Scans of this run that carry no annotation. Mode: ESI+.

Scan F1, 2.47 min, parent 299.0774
79.0179 -> 147
97.0272 -> 72
101.0319 -> 67
132.9874 -> 84
143.0336 -> 195
153.0197 -> 999
154.0232 -> 68
160.9999 -> 106
183.0674 -> 63
221.0033 -> 87

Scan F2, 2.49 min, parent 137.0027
77.9876 -> 119
86.0054 -> 241
86.9942 -> 999
95.0101 -> 817
96.0002 -> 526
99.9974 -> 91
104.0139 -> 444
105.0059 -> 55
116.0066 -> 102
125.0151 -> 151

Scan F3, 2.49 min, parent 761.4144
79.0214 -> 595
187.1490 -> 213
201.1650 -> 224
203.1439 -> 222
421.3121 -> 247
449.3071 -> 406
467.3186 -> 487
485.3284 -> 579
647.3833 -> 999
648.3835 -> 360

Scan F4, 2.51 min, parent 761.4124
79.0212 -> 496
185.1312 -> 264
187.1474 -> 260
201.1644 -> 229
249.1493 -> 201
449.3056 -> 295
467.3170 -> 368
485.3268 -> 429
647.3831 -> 999
648.3835 -> 312

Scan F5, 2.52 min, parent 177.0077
86.0035 -> 407
86.9959 -> 151
95.0096 -> 999
96.0061 -> 286
104.0141 -> 449
105.0123 -> 146
116.0063 -> 292
117.0053 -> 243
118.0012 -> 191
125.0107 -> 156

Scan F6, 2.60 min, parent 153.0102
78.9966 -> 751
79.0207 -> 308
97.0077 -> 999
109.0118 -> 493
110.0192 -> 416
122.9686 -> 555
123.0085 -> 633
140.9800 -> 340
141.0169 -> 390
141.9902 -> 481

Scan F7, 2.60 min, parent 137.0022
77.9875 -> 98
79.0233 -> 71
86.0031 -> 59
86.9935 -> 415
87.9989 -> 73
95.0090 -> 999
95.9988 -> 692
102.0007 -> 106
104.0148 -> 548
116.0065 -> 308

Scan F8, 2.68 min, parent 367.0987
116.9858 -> 181
123.0810 -> 944
151.0757 -> 943
176.9881 -> 187
263.0081 -> 221
283.0467 -> 229
301.0615 -> 999
325.0610 -> 333
343.0708 -> 314
361.0661 -> 257

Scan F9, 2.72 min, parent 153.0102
78.9959 -> 473
97.0068 -> 999
101.0166 -> 173
104.9926 -> 209
110.0202 -> 237
118.0167 -> 173
122.9689 -> 109
123.0089 -> 352
140.9816 -> 436
141.0157 -> 345

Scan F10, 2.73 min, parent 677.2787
133.0662 -> 229
145.1006 -> 128
151.0766 -> 89
153.0162 -> 47
159.1177 -> 69
297.1452 -> 51
311.1292 -> 999
312.1307 -> 138

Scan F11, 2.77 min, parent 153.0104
78.9963 -> 341
79.0198 -> 86
97.0079 -> 999
101.0136 -> 220
104.9961 -> 94
110.0193 -> 174
111.0178 -> 106
123.0069 -> 125
140.9798 -> 171
141.0163 -> 202

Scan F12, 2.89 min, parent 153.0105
78.9960 -> 420
79.0175 -> 135
97.0082 -> 999
108.9880 -> 228
118.0174 -> 184
123.0083 -> 390
132.0149 -> 140
140.9827 -> 352
141.0159 -> 524
141.9874 -> 211

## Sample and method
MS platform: Maxis II HD Bruker q-TOF
Run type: standard
Dataset: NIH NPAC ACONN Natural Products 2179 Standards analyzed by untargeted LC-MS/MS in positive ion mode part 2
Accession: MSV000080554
